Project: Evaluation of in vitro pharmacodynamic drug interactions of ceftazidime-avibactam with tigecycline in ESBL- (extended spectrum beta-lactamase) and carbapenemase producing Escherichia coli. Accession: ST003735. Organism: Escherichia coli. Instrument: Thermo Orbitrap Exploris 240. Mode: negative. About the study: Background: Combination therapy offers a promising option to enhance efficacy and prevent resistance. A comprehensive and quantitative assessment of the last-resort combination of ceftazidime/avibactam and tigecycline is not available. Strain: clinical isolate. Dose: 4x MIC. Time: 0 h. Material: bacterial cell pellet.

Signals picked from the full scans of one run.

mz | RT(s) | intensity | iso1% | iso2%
283.0484 | 436 | 1.6e5 | - | -
422.9823 | 436 | 1.6e5 | 25 | -
404.9424 | 436 | 1.4e5 | - | -
188.0930 | 436 | 1.2e5 | - | -
176.9614 | 436 | 9.9e4 | - | -
121.9442 | 436 | 9.8e4 | - | -
171.8320 | 436 | 8.1e4 | - | -
92.9281 | 437 | 1.5e6 | - | -
212.9957 | 437 | 1.1e6 | 13 | 66
278.9751 | 437 | 6.5e5 | - | -
209.9344 | 437 | 4.7e5 | - | -
241.0014 | 437 | 2.5e5 | - | -
440.9925 | 437 | 2.1e5 | 33 | 49
211.9316 | 437 | 1.7e5 | - | -
253.1446 | 437 | 1.2e5 | - | -
211.9733 | 437 | 1.1e5 | - | -
236.9281 | 437 | 1.1e5 | - | -
344.9754 | 437 | 9.7e4 | - | -
324.9449 | 437 | 9.2e4 | - | -
279.9748 | 437 | 8.5e4 | - | -
132.9003 | 437 | 8.4e4 | - | -
94.9251 | 437 | 1.0e6 | - | -
252.9417 | 437 | 6.3e5 | - | -
207.9790 | 437 | 5.9e5 | 15 | 78
152.9368 | 437 | 3.8e5 | 15 | 87
216.9900 | 437 | 2.2e5 | - | -
336.8987 | 437 | 2.2e5 | 31 | -
253.9418 | 437 | 1.0e5 | - | -
302.9651 | 437 | 9.9e4 | - | -
312.9085 | 438 | 8.9e5 | 27 | -
286.9121 | 438 | 5.5e5 | - | -
146.8669 | 438 | 2.3e5 | - | -
144.8699 | 438 | 2.2e5 | - | -
254.9387 | 438 | 2.1e5 | - | -
168.9143 | 438 | 1.7e5 | - | -
360.9354 | 438 | 1.3e5 | - | -
287.9117 | 438 | 9.3e4 | - | -
148.8640 | 438 | 8.6e4 | - | -
132.8865 | 439 | 1.2e6 | 10 | 14
154.9476 | 439 | 2.1e5 | - | -
154.0578 | 439 | 4.6e5 | - | -
170.9114 | 439 | 1.2e5 | - | -
121.0886 | 440 | 7.0e5 | - | -
114.0562 | 440 | 6.4e5 | - | -
174.9643 | 440 | 1.3e5 | - | -
134.8948 | 441 | 8.2e5 | - | -
154.0578 | 441 | 4.7e5 | - | -
60.0173 | 442 | 1.8e6 | - | -
60.0173 | 443 | 1.8e6 | - | -
164.8398 | 445 | 1.2e6 | - | -
128.0355 | 445 | 9.6e5 | - | -
121.0886 | 445 | 5.1e5 | - | -
173.8314 | 446 | 2.4e5 | - | -
206.0494 | 447 | 2.4e5 | - | -
117.0195 | 449 | 1.8e6 | - | -
216.9650 | 449 | 8.6e4 | - | -
60.0173 | 449 | 1.3e6 | - | -
72.9432 | 450 | 1.1e5 | - | -
140.9760 | 450 | 9.1e4 | - | -
92.9281 | 450 | 1.5e6 | - | -
70.9461 | 450 | 1.3e5 | - | -
61.0183 | 451 | 7.9e5 | - | -
199.9541 | 451 | 1.5e5 | 24 | -
198.9545 | 452 | 1.5e6 | - | -
180.0668 | 452 | 9.8e5 | 12 | -
314.9579 | 452 | 8.3e5 | - | -
222.0636 | 452 | 7.1e5 | 5 | 32
133.0522 | 452 | 5.4e5 | - | -
75.0088 | 452 | 4.3e5 | - | -
185.0836 | 452 | 4.0e5 | - | -
197.9581 | 452 | 3.7e5 | - | -
173.8314 | 452 | 3.1e5 | - | -
260.0194 | 452 | 2.3e5 | - | -
313.9601 | 452 | 2.2e5 | - | -
244.0455 | 452 | 2.0e5 | - | -
315.9565 | 452 | 1.9e5 | - | -
203.1039 | 452 | 1.5e5 | - | -
284.0040 | 452 | 1.4e5 | - | -
197.0569 | 452 | 1.2e5 | - | -
200.9513 | 452 | 1.0e5 | - | -
319.9540 | 452 | 9.9e4 | - | -
308.9378 | 452 | 8.9e4 | - | -
246.0426 | 452 | 8.0e4 | - | -
61.0182 | 452 | 9.8e5 | - | -
280.0096 | 452 | 7.4e5 | 12 | 78
172.9581 | 452 | 7.3e5 | - | -
172.8323 | 452 | 5.3e5 | - | -
316.9549 | 452 | 5.1e5 | - | -
431.1272 | 452 | 1.3e5 | - | -
321.9509 | 452 | 1.1e5 | - | -
318.9519 | 452 | 1.0e5 | - | -
306.0767 | 452 | 9.9e4 | - | -
262.0166 | 452 | 9.0e4 | - | -
169.0603 | 453 | 1.5e5 | - | -
275.9354 | 453 | 1.4e5 | - | -
319.0079 | 453 | 1.3e5 | - | -
300.0409 | 453 | 1.1e5 | - | -
112.9994 | 453 | 9.6e4 | - | -
154.0607 | 453 | 9.4e4 | - | -
256.9611 | 453 | 8.2e4 | - | -
